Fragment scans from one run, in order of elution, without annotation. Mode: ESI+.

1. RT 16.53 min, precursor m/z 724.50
mass = [184.075,558.294,616.184,654.134,655.134,656.138,673.144,701.139,702.134,703.148,705.294,711.425,715.330,722.118]
i = [24,37,36,27,100,35,19,63,23,20,23,20,19,20]

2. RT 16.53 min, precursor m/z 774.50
mass = [281.043,357.277,395.124,558.291,616.175,617.176,752.986,758.220,759.255,760.221,763.391,765.371,767.285,772.540]
i = [24,73,45,55,100,36,31,67,83,29,22,22,23,38]

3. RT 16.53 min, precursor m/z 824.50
mass = [431.247,520.272,542.321,558.290,559.287,616.176,617.182,811.516,815.431,816.538,817.510,819.410,820.380,820.532]
i = [33,61,50,100,35,64,42,31,26,34,28,41,35,41]

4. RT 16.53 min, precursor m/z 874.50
mass = [499.225,504.306,520.278,542.320,543.328,558.293,559.289,616.180,617.177,853.564,856.441,857.370,858.547,865.640]
i = [19,18,33,53,24,100,38,98,44,20,24,26,20,27]

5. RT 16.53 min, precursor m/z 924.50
mass = [499.228,520.285,532.281,542.327,558.300,559.312,614.198,616.180,617.185,903.460,904.408,910.230,915.459,916.472]
i = [12,20,13,33,82,20,16,100,42,13,12,12,26,18]

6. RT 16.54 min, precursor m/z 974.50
mass = [520.278,542.315,543.328,558.296,559.300,610.164,616.172,617.184,902.219,920.182,956.175,956.561,965.656,971.599]
i = [44,49,17,100,23,18,58,34,17,17,23,21,18,16]

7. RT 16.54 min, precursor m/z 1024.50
mass = [520.284,542.316,558.293,559.296,560.293,616.170,617.176,654.131,1004.484,1005.498,1008.455,1008.505,1009.460,1019.555]
i = [15,15,100,33,12,72,44,15,11,13,26,12,16,11]

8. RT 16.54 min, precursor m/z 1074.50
mass = [520.282,542.322,558.289,559.297,560.293,616.177,617.183,1053.302,1054.709,1059.368,1064.246,1064.455,1066.508,1067.513]
i = [33,18,100,34,27,36,41,28,25,26,21,23,23,24]

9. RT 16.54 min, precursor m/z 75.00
mass = [53.000,53.040,55.055,56.050,58.064,59.049,60.050,60.078,61.039,65.037,69.044,70.062,72.079]
i = [12,7,11,4,6,100,11,5,9,5,23,4,6]

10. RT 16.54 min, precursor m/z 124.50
mass = [55.054,58.066,59.049,59.071,65.039,72.080,73.065,91.054,93.054,107.066,109.010,118.087,119.089,121.028]
i = [12,95,40,21,30,13,19,14,10,13,11,100,14,17]

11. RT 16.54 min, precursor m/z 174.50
mass = [55.054,59.050,73.065,105.070,107.049,117.065,133.069,135.043,135.103,149.024,153.072,158.155,163.039,170.097]
i = [24,21,18,17,27,21,18,43,31,85,18,100,23,30]

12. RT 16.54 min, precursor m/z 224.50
mass = [73.064,91.052,93.068,111.116,119.050,129.061,140.999,149.024,159.064,165.058,205.160,214.090,217.107,220.182]
i = [19,24,26,20,50,23,19,100,28,27,68,20,22,31]

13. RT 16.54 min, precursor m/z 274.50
mass = [57.068,121.027,149.022,150.024,201.046,205.087,252.267,253.270,256.299,264.267,270.315,271.317]
i = [4,4,100,13,3,7,8,3,8,6,36,9]

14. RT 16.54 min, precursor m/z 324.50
mass = [112.896,185.082,217.108,252.267,264.270,281.247,282.282,283.285,284.284,300.293,302.296,312.327,314.345,317.116]
i = [5,5,6,17,9,7,100,40,6,11,5,9,9,6]

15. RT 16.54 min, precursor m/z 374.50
mass = [119.049,149.023,237.111,338.212,351.195,353.216,357.130,357.278,358.282,365.283,366.284,368.270,371.291,372.315]
i = [86,29,54,12,15,19,22,100,33,16,14,12,17,14]

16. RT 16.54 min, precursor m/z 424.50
mass = [112.896,185.120,323.271,341.282,357.279,358.279,403.253,404.248,405.240,409.156,409.290,411.251,416.316,417.326]
i = [11,11,15,13,57,18,17,9,16,17,11,13,100,19]

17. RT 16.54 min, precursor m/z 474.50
mass = [104.107,135.117,184.073,195.138,337.274,341.018,416.318,445.117,449.288,464.313,465.317,466.314,471.272,472.282]
i = [27,14,100,20,23,11,9,15,16,32,11,11,10,12]

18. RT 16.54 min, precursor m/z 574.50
mass = [162.956,184.075,499.225,500.226,501.222,555.185,556.188,558.297,559.202,559.301,560.301,561.308,568.343,569.322]
i = [8,6,32,12,5,20,6,100,4,41,20,7,8,4]

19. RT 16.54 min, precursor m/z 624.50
mass = [355.068,557.165,558.164,558.296,610.182,611.190,612.182,614.180,615.184,616.175,617.179,618.182]
i = [4,10,4,5,9,4,4,9,7,100,47,13]

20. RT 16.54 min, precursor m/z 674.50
mass = [282.278,300.289,610.136,614.178,615.190,616.177,617.181,618.178,638.156,652.138,654.133,655.138,672.134,674.500]
i = [5,8,11,7,4,100,51,13,10,5,37,13,10,9]

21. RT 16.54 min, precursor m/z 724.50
mass = [184.073,558.292,611.148,612.137,616.177,617.171,654.139,655.134,656.138,673.144,701.131,702.139,704.560,709.433]
i = [20,25,31,16,32,22,22,100,49,25,73,31,16,17]

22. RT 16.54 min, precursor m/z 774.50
mass = [357.281,558.295,559.304,616.179,617.187,751.448,756.530,758.206,758.252,759.240,760.359,766.437,767.516,768.498]
i = [30,44,29,100,48,29,29,24,39,37,39,41,50,25]

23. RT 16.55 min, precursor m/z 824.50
mass = [499.236,520.278,558.302,559.303,616.175,617.180,766.023,809.382,811.951,814.474,815.489,819.353,820.375,822.030]
i = [33,35,91,38,100,63,27,27,34,25,32,27,26,26]

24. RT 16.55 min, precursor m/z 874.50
mass = [520.300,521.281,542.323,558.299,559.302,616.182,617.181,750.031,852.360,859.538,862.421,863.399,864.601,865.550]
i = [15,16,28,100,20,51,22,13,15,13,17,26,20,18]

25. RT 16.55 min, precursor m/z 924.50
mass = [520.277,542.329,558.295,559.307,616.173,617.179,618.181,907.272,910.875,912.633,915.462,916.466,920.290,920.615]
i = [21,25,67,16,100,36,13,13,13,17,31,23,13,14]

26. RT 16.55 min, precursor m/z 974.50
mass = [520.280,542.318,543.319,558.289,559.298,616.171,617.183,846.277,951.419,953.024,962.113,963.362,964.319,969.584]
i = [49,95,18,100,28,74,28,16,22,17,16,16,18,16]

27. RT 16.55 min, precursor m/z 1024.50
mass = [520.277,542.317,558.292,559.298,560.297,616.173,617.179,1001.644,1005.551,1006.477,1006.596,1008.497,1009.495,1014.631]
i = [17,12,100,45,14,80,39,17,14,12,18,23,30,13]

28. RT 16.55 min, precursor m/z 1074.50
mass = [499.233,520.280,558.296,559.289,560.300,616.180,617.175,1050.559,1053.524,1054.502,1056.617,1061.495,1064.634,1065.688]
i = [17,22,89,33,21,100,28,23,34,19,22,32,24,25]

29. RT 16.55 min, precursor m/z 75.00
mass = [50.013,51.023,53.002,53.037,59.050,60.045,60.081,61.031,68.049,69.045,70.065,72.043,72.081,72.987]
i = [3,3,15,11,100,8,10,13,9,19,6,4,5,4]

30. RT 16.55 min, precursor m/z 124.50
mass = [55.055,58.065,59.050,59.073,60.046,65.038,72.082,73.065,91.054,114.092,118.086,119.088,121.029,122.097]
i = [8,27,29,17,9,10,16,18,16,10,100,7,13,8]

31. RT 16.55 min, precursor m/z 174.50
mass = [73.066,77.038,91.053,93.065,105.069,107.049,135.044,135.109,143.080,149.023,158.154,162.111,163.035,170.097]
i = [63,26,25,25,25,27,40,30,29,73,100,25,23,38]

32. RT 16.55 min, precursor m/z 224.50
mass = [73.063,77.037,91.052,93.068,119.049,119.084,129.069,145.099,149.022,159.064,165.058,205.158,206.161,220.181]
i = [26,23,43,35,79,24,26,24,74,30,27,100,26,29]

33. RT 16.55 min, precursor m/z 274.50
mass = [57.070,121.029,149.024,150.028,158.192,201.046,205.086,252.271,256.300,264.269,265.263,270.317,271.323]
i = [6,3,100,11,5,3,6,9,11,6,3,65,14]

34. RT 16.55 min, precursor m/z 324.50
mass = [112.893,129.017,185.078,252.271,253.272,264.270,282.279,283.282,285.197,300.287,314.341,315.339,317.113,322.270]
i = [5,6,8,9,5,11,100,37,5,8,8,5,7,9]

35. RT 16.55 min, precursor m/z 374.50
mass = [119.049,135.117,149.023,220.169,237.113,275.199,353.211,355.067,356.073,357.279,358.282,365.283,371.281,372.308]
i = [58,9,33,11,48,11,10,14,11,100,31,17,9,12]

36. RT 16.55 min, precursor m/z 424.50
mass = [177.122,323.268,341.284,357.278,358.286,401.261,405.232,409.154,409.231,409.300,415.262,416.315,417.316,422.275]
i = [10,13,14,68,17,10,10,10,11,13,10,100,38,14]

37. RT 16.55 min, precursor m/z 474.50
mass = [104.106,135.117,184.073,195.137,255.158,337.276,341.018,445.120,449.288,464.316,465.317,466.315,471.268,472.281]
i = [27,22,100,30,11,22,13,11,19,28,11,14,14,15]

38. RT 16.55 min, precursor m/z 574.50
mass = [162.957,184.073,337.270,499.221,500.223,501.219,555.180,556.185,558.293,559.294,560.296,561.295,568.339,569.329]
i = [11,11,5,38,11,6,19,6,100,41,18,6,9,5]

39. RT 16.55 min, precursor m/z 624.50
mass = [355.069,557.165,558.163,558.290,610.185,611.183,612.182,614.183,615.179,616.176,617.176,618.181]
i = [4,9,4,5,6,5,4,8,5,100,86,13]

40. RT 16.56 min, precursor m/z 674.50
mass = [282.279,300.292,610.142,614.181,615.179,616.175,617.181,618.179,638.150,654.135,655.137,661.276,672.134,674.497]
i = [6,7,11,7,4,100,41,12,7,32,15,4,8,12]

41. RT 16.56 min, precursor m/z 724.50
mass = [184.075,558.298,611.148,616.176,654.127,655.139,656.133,673.152,701.136,702.140,703.365,707.422,715.360,722.127]
i = [19,22,25,26,25,100,45,18,48,17,16,14,14,19]

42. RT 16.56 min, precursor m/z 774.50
mass = [395.129,558.294,616.178,617.185,752.467,758.238,759.228,759.294,760.225,761.254,767.346,767.551,768.506,770.536]
i = [35,53,100,43,38,37,33,31,37,40,36,41,34,35]

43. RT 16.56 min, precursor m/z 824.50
mass = [520.275,530.192,542.313,558.299,614.189,616.187,617.179,803.468,805.397,806.475,808.421,809.362,818.518,819.368]
i = [35,28,34,72,28,100,52,41,34,33,27,28,78,50]

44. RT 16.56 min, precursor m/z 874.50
mass = [465.329,499.218,521.273,542.323,558.295,559.294,582.296,616.180,617.176,853.267,857.174,861.449,863.397,871.698]
i = [20,17,17,48,100,16,16,78,39,17,21,23,19,21]

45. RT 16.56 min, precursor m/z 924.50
mass = [520.280,542.315,543.319,558.289,559.304,616.174,617.182,618.196,906.247,907.417,915.456,916.458,918.462,921.512]
i = [21,27,10,51,16,100,33,17,9,9,29,16,11,13]

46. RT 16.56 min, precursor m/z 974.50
mass = [504.303,520.281,521.282,542.318,543.343,558.296,559.298,616.176,617.179,952.379,962.317,965.581,968.396,970.382]
i = [17,37,18,100,26,71,37,80,38,20,38,20,18,20]

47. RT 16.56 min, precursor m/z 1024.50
mass = [520.283,542.327,558.299,559.297,560.296,616.178,617.175,1001.474,1001.660,1006.549,1008.464,1009.459,1011.423,1015.569]
i = [15,14,100,24,13,67,31,9,12,19,15,17,10,10]

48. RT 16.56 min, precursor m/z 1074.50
mass = [558.294,559.296,616.172,617.175,1050.579,1051.628,1054.828,1058.284,1062.465,1063.422,1064.492,1066.397,1068.473,1069.436]
i = [100,24,79,37,23,23,22,23,19,19,23,26,23,21]

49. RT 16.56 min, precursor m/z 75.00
mass = [53.003,53.036,55.055,58.029,59.050,60.082,61.033,63.995,65.038,67.051,69.045,70.067,72.042,72.081]
i = [16,3,3,9,100,5,15,7,7,4,29,4,4,4]

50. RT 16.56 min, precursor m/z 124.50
mass = [58.065,59.048,59.073,65.038,72.081,73.066,77.040,91.054,95.056,108.085,114.091,118.087,121.032,122.097]
i = [100,30,57,36,23,31,12,32,12,17,21,97,14,19]

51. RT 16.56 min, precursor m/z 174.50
mass = [77.039,84.957,93.062,102.091,105.069,107.049,115.053,133.064,135.043,149.023,158.151,163.037,163.127,169.086]
i = [15,14,14,14,14,20,14,20,52,47,100,20,13,26]

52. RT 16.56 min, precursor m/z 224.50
mass = [55.053,91.052,93.068,119.048,129.066,149.023,159.068,165.054,177.055,205.160,207.166,217.109,220.181,222.116]
i = [20,27,29,66,22,99,20,28,20,100,22,22,29,24]

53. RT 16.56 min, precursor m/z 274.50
mass = [57.069,95.083,121.027,149.022,150.025,158.189,201.046,205.087,252.267,253.266,256.299,264.266,270.315,271.317]
i = [5,3,5,100,8,9,4,5,15,4,11,11,99,21]

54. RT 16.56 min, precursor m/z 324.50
mass = [185.082,252.265,264.266,282.279,283.281,284.285,285.204,293.208,300.290,304.297,312.325,314.341,316.281,322.270]
i = [6,15,11,100,41,5,5,5,6,6,8,15,5,7]

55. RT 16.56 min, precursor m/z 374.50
mass = [119.048,149.023,175.142,237.109,238.114,353.220,355.218,357.128,357.276,358.282,365.282,367.241,371.297,372.310]
i = [100,36,12,74,12,18,15,15,70,32,14,13,14,27]

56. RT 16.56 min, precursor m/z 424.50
mass = [323.272,341.286,357.280,358.284,403.244,409.194,409.295,413.269,415.143,415.277,416.316,417.320,418.319,421.251]
i = [18,16,31,10,10,8,11,11,10,8,100,28,10,8]

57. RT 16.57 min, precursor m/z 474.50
mass = [104.106,135.117,184.073,195.138,255.154,337.273,341.018,416.317,445.116,449.284,464.314,466.317,471.268,472.280]
i = [21,16,100,26,10,20,14,12,12,20,29,14,13,12]

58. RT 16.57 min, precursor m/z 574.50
mass = [162.955,184.072,499.221,500.225,501.220,523.218,555.187,556.181,558.294,559.297,560.294,561.300,568.335,569.332]
i = [8,11,35,10,6,6,20,6,100,39,20,6,13,6]

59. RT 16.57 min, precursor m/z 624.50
mass = [355.070,557.162,558.168,610.186,611.185,614.184,615.182,616.174,617.179,618.180,619.180]
i = [4,8,4,5,3,9,4,100,41,12,3]

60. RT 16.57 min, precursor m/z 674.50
mass = [282.277,300.291,558.297,610.137,611.143,614.180,616.175,617.179,618.175,638.159,654.130,655.133,672.141,674.505]
i = [7,8,4,15,5,6,100,45,10,8,33,15,8,9]

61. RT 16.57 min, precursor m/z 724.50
mass = [184.072,300.294,558.298,611.148,616.174,654.137,655.135,656.134,657.132,676.107,700.145,701.141,702.139,703.568]
i = [19,15,22,40,60,37,100,36,16,18,21,61,40,25]

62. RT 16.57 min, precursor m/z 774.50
mass = [300.294,520.278,558.292,616.178,617.197,752.631,758.229,759.228,760.253,764.378,765.393,767.317,767.531,772.536]
i = [26,30,50,100,48,36,35,41,31,28,29,31,38,27]

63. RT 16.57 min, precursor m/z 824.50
mass = [499.228,520.284,558.294,616.172,617.179,803.347,805.469,806.497,809.445,811.492,812.509,817.419,819.580,822.455]
i = [20,18,47,100,30,27,20,18,18,21,18,18,18,22]

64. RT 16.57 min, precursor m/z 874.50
mass = [520.290,542.322,558.293,559.300,616.168,617.185,852.428,856.579,861.438,863.414,865.506,866.411,872.150,872.482]
i = [20,30,82,19,100,53,35,24,21,24,23,24,19,19]

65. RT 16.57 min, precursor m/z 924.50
mass = [520.292,542.320,558.285,559.305,614.181,616.175,617.179,893.261,900.539,906.252,907.257,909.543,915.458,919.432]
i = [12,14,35,15,11,100,34,10,11,17,10,13,22,10]

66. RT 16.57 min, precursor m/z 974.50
mass = [520.283,521.297,542.325,543.330,558.294,559.303,616.178,617.181,654.138,951.441,961.644,964.357,965.357,965.520]
i = [51,17,77,23,81,24,100,38,20,16,21,24,17,19]

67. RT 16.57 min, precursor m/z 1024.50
mass = [520.279,542.329,558.296,559.303,560.304,582.299,616.177,617.185,1002.739,1005.519,1006.586,1011.515,1018.909,1019.420]
i = [13,11,100,28,12,12,58,33,14,19,26,13,10,10]

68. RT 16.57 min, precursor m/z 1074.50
mass = [520.286,542.320,558.295,559.299,582.294,616.172,617.177,1052.394,1053.568,1054.368,1054.786,1065.771,1070.454,1070.706]
i = [37,28,100,23,23,91,43,19,24,23,26,21,21,35]

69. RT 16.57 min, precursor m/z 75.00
mass = [53.001,53.040,56.055,59.049,60.049,60.080,61.029,69.043,70.064]
i = [9,5,6,100,4,9,9,38,10]

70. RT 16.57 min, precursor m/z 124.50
mass = [58.064,59.048,59.071,65.037,72.080,73.063,77.038,91.051,108.080,109.009,114.086,118.084,120.082,121.026]
i = [55,29,22,20,14,18,9,15,14,9,8,100,8,17]

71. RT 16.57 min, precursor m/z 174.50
mass = [57.069,69.069,77.037,107.049,133.066,135.044,149.022,150.033,157.092,158.097,158.154,162.113,164.129,170.098]
i = [21,14,17,15,15,46,68,13,14,22,100,23,17,23]

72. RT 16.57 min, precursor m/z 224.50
mass = [73.064,77.038,91.055,93.070,119.049,121.065,149.024,159.067,165.058,177.128,205.159,206.161,217.110,220.184]
i = [19,19,28,26,64,20,77,22,24,19,100,22,27,37]

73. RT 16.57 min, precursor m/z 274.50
mass = [57.069,121.028,149.023,150.026,158.191,201.046,205.085,252.269,253.271,256.299,264.268,265.266,270.317,271.319]
i = [5,3,98,10,9,3,6,13,5,11,10,3,100,26]

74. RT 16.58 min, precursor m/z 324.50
mass = [95.086,252.267,264.266,267.204,275.197,282.279,283.282,300.289,311.229,312.331,314.344,316.286,317.111,322.267]
i = [6,10,10,6,5,100,33,7,6,8,11,6,5,6]

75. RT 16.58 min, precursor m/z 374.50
mass = [119.050,149.023,237.114,352.236,353.205,355.072,355.235,357.171,357.278,358.286,365.292,368.335,371.107,372.311]
i = [100,39,72,15,17,27,18,17,76,27,24,16,14,27]

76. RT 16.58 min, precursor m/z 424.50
mass = [185.118,323.275,341.021,341.283,357.277,358.278,405.257,409.158,413.270,415.153,416.316,417.217,417.317,422.264]
i = [19,12,9,20,36,10,9,18,14,22,100,8,38,9]

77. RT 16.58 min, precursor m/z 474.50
mass = [104.107,135.116,184.073,195.137,337.272,341.017,416.313,445.119,449.288,462.162,464.312,466.318,471.270,472.278]
i = [27,21,100,38,19,16,21,18,22,12,31,13,17,17]

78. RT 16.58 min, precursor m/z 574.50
mass = [162.955,184.072,499.219,500.222,523.217,555.181,556.186,558.293,559.296,560.291,561.290,566.317,568.331,569.340]
i = [8,10,32,11,9,19,5,100,35,17,7,5,13,6]

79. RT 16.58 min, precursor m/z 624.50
mass = [557.163,558.165,558.290,610.189,611.183,614.177,615.184,616.174,617.180,618.182]
i = [8,4,4,5,4,8,4,100,42,14]

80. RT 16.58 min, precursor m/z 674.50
mass = [282.278,300.286,610.138,614.175,615.180,616.175,617.180,618.180,638.156,654.130,655.131,661.277,672.136,674.496]
i = [5,5,11,7,6,100,40,12,9,33,11,5,8,7]

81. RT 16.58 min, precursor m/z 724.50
mass = [184.075,558.299,610.149,611.142,616.178,617.181,654.139,655.135,656.139,673.147,701.141,702.146,703.584,722.134]
i = [22,26,13,27,40,22,23,100,45,24,57,17,15,12]

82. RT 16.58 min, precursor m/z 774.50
mass = [395.125,558.296,616.174,617.177,751.449,758.233,758.458,759.265,760.234,760.478,761.237,762.499,764.405,767.302]
i = [36,34,100,65,31,32,17,44,38,20,17,21,20,20]

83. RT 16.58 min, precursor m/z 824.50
mass = [520.277,521.279,530.182,542.310,558.288,559.303,616.169,617.175,805.578,813.487,819.397,819.479,820.447,822.014]
i = [32,22,23,27,47,21,100,34,29,25,30,20,30,19]

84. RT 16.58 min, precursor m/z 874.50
mass = [499.228,520.273,542.319,558.292,559.303,560.303,615.193,616.172,617.178,671.448,740.318,857.574,863.412,867.508]
i = [20,21,44,93,18,18,14,100,47,14,15,27,19,17]

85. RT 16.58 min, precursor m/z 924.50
mass = [520.285,542.329,558.294,616.181,617.177,900.922,902.473,904.388,910.959,915.459,916.476,917.476,919.485,920.459]
i = [18,19,45,100,55,15,15,19,17,51,35,27,15,19]

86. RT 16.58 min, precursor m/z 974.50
mass = [504.301,520.283,542.322,543.323,558.296,559.294,582.300,616.179,617.182,960.611,960.806,962.169,964.582,967.363]
i = [27,40,75,33,73,23,23,100,69,22,23,19,25,19]

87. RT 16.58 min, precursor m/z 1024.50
mass = [520.283,558.288,559.295,560.295,582.288,616.171,617.174,1001.626,1006.575,1008.456,1009.478,1011.533,1019.452,1020.478]
i = [25,100,34,19,16,97,35,23,15,16,18,29,15,14]

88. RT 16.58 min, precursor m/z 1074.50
mass = [520.282,558.295,559.292,582.290,616.173,617.179,1051.514,1052.656,1055.579,1057.552,1059.567,1062.681,1071.495,1072.480]
i = [24,100,33,22,88,54,25,26,23,24,24,22,24,23]

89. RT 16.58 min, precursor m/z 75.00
mass = [52.026,53.002,55.056,58.062,59.048,60.043,60.081,61.027,69.043,72.081]
i = [5,15,7,4,100,11,6,9,16,6]

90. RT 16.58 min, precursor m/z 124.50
mass = [58.064,59.048,59.071,65.037,72.078,73.064,77.037,91.052,109.079,115.053,118.085,119.047,120.080,122.094]
i = [63,32,22,18,12,12,11,9,9,8,100,9,12,11]

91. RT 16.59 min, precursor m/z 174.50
mass = [73.063,93.065,133.066,135.042,149.022,152.143,158.097,158.154,159.087,162.112,163.038,167.071,170.097,172.100]
i = [16,14,23,27,64,14,27,100,13,15,21,17,14,14]

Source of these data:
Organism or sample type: Homo sapiens
Mass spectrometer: TripleTOF 5600+
Material: serum
Method: SWATH positive mode
Clinical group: NASH with hepatocellular carcinoma
Dataset: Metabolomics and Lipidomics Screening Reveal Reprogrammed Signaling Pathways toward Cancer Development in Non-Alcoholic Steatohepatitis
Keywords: NASH, HCC, Cancer, Metabolomics
Repository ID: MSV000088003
